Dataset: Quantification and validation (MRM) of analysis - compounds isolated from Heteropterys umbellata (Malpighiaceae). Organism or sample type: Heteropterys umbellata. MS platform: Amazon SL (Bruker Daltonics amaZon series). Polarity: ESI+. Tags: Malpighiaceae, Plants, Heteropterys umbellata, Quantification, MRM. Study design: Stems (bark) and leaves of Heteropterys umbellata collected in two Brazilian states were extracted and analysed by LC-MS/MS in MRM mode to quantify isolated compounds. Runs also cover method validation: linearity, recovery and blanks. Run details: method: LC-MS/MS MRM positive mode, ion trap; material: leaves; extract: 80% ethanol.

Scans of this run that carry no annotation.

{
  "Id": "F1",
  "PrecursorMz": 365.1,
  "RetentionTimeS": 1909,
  "msms": [[365.2, 999], [364.2, 75]]
}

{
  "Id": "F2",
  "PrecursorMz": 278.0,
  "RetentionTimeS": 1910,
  "msms": [[278.3, 84], [278.1, 999], [276.5, 134], [276.0, 37]]
}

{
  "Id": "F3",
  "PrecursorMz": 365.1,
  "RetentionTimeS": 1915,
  "msms": [[365.2, 999], [363.0, 143]]
}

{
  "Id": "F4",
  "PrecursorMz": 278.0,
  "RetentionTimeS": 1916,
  "msms": [[278.3, 103], [278.1, 999], [276.5, 540], [276.2, 268], [275.8, 212]]
}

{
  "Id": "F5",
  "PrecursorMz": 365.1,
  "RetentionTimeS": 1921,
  "msms": [[365.2, 999], [363.4, 17], [363.1, 468]]
}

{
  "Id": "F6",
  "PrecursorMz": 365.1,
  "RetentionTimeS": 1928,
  "msms": [[365.3, 999], [363.2, 581]]
}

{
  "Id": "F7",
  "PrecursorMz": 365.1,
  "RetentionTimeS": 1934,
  "msms": [[365.2, 999], [363.2, 438]]
}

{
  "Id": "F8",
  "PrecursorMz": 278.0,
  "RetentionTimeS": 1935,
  "msms": [[278.4, 37], [278.1, 999], [277.8, 38], [276.1, 290]]
}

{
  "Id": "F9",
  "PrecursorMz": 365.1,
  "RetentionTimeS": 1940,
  "msms": [[365.2, 999], [363.2, 539]]
}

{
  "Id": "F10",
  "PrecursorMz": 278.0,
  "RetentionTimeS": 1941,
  "msms": [[278.2, 999], [276.1, 249]]
}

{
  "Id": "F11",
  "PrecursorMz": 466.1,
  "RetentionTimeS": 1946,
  "msms": [[466.2, 610], [464.2, 999]]
}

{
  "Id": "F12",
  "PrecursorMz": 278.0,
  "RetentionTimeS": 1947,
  "msms": [[278.4, 180], [278.2, 999], [276.5, 431], [276.1, 944]]
}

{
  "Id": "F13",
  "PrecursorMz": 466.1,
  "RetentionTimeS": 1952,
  "msms": [[466.2, 999], [464.1, 480]]
}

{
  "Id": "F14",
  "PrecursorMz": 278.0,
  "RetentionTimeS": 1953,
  "msms": [[278.2, 999], [277.9, 476], [276.5, 367], [276.1, 674]]
}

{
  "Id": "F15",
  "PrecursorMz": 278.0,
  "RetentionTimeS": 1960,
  "msms": [[278.2, 999], [277.9, 277], [276.5, 239], [276.1, 149]]
}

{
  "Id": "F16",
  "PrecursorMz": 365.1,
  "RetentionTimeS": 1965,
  "msms": [[365.3, 97], [365.1, 999], [363.1, 24], [362.2, 113]]
}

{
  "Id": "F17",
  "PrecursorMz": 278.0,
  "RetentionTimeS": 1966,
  "msms": [[278.1, 999], [276.5, 134], [276.1, 221], [275.0, 88]]
}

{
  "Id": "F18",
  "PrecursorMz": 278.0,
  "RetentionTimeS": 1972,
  "msms": [[278.1, 999], [276.1, 160], [275.0, 65]]
}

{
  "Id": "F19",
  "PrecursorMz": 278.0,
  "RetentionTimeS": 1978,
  "msms": [[278.1, 999], [276.1, 576]]
}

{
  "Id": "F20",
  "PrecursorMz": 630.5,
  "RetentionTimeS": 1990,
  "msms": [[612.6, 728], [595.5, 579], [537.3, 516], [369.1, 999], [329.3, 482], [327.1, 537], [323.2, 819], [267.3, 775], [265.1, 560], [251.2, 554]]
}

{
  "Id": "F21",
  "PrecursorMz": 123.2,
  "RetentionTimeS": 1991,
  "msms": [[123.3, 999], [122.3, 18]]
}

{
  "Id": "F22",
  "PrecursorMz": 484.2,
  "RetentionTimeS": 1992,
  "msms": [[467.3, 549], [466.3, 672], [465.3, 994], [449.3, 999], [447.2, 568], [424.2, 480], [409.2, 837], [353.2, 754], [293.1, 572], [169.1, 452]]
}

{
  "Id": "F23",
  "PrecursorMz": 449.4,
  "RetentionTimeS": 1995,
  "msms": [[431.8, 76], [431.3, 999], [430.8, 53], [430.3, 976], [281.2, 297]]
}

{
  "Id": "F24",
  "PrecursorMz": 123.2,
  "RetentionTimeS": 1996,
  "msms": [[123.3, 999], [97.0, 1], [96.0, 1], [95.6, 12]]
}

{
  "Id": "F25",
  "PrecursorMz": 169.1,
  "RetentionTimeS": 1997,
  "msms": [[151.5, 39], [151.1, 291], [141.2, 155], [124.2, 70], [123.7, 43], [123.3, 280], [111.3, 109], [110.4, 84], [109.8, 167], [109.4, 999]]
}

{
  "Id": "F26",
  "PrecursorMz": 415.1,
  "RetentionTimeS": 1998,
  "msms": [[398.1, 199], [397.2, 350], [396.2, 704], [383.2, 196], [378.3, 296], [283.2, 321], [267.1, 192], [255.1, 999], [209.0, 306], [197.1, 205]]
}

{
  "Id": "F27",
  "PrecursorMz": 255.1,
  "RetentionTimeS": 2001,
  "msms": [[181.6, 28], [181.3, 85], [181.1, 489], [178.9, 260], [123.7, 84], [123.2, 999]]
}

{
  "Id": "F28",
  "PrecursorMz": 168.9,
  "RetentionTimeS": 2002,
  "msms": [[169.2, 54], [167.1, 87], [151.1, 170], [141.2, 130], [127.3, 57], [123.7, 38], [123.3, 325], [110.3, 43], [109.8, 115], [109.4, 999]]
}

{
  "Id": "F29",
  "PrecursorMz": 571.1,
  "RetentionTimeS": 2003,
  "msms": [[552.4, 999], [539.1, 593], [535.3, 592], [440.1, 594], [369.1, 828], [325.1, 623], [323.2, 603], [311.1, 690], [267.0, 710], [237.1, 593]]
}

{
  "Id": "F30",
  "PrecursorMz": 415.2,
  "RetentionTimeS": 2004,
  "msms": [[397.2, 346], [396.1, 208], [383.1, 192], [379.3, 192], [365.2, 180], [341.2, 246], [267.0, 267], [255.0, 999], [209.0, 544], [193.1, 245]]
}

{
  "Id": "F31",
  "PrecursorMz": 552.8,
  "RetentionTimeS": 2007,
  "msms": [[534.4, 559], [517.6, 153], [517.3, 999], [468.4, 631], [435.3, 206], [371.2, 451], [356.3, 561], [282.9, 636], [222.9, 659], [221.8, 755]]
}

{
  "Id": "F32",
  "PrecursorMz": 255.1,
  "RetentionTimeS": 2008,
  "msms": [[181.4, 29], [181.1, 396], [138.1, 310], [123.7, 77], [123.2, 999]]
}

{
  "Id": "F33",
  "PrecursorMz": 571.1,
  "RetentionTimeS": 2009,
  "msms": [[519.7, 54], [519.3, 658], [485.9, 88], [323.2, 292], [270.3, 68], [269.9, 999], [187.1, 214]]
}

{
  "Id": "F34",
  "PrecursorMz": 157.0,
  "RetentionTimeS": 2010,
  "msms": [[157.1, 972], [139.1, 351], [126.3, 485], [115.3, 554], [99.9, 105], [99.5, 999], [98.7, 153], [98.2, 206], [86.6, 328], [83.7, 234]]
}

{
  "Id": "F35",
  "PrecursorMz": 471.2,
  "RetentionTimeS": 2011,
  "msms": [[452.5, 999], [430.9, 979], [429.8, 865], [413.2, 830], [354.2, 784], [339.1, 627], [284.1, 393], [238.9, 502], [199.1, 783], [191.1, 656]]
}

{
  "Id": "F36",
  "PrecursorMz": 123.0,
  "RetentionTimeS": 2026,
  "msms": [[123.3, 999], [95.5, 12]]
}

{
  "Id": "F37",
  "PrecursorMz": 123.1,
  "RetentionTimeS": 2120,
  "msms": [[123.3, 999], [95.4, 12]]
}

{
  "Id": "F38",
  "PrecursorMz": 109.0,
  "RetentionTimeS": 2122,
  "msms": [[109.4, 999], [82.0, 8], [81.6, 48]]
}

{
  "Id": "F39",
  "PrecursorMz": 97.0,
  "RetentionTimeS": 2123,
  "msms": [[94.5, 160], [89.9, 97], [89.5, 999]]
}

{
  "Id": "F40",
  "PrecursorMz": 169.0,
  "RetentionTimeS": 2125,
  "msms": [[169.1, 50], [151.5, 47], [151.1, 281], [150.1, 59], [141.2, 120], [123.2, 235], [111.4, 96], [109.8, 152], [109.4, 999], [108.4, 33]]
}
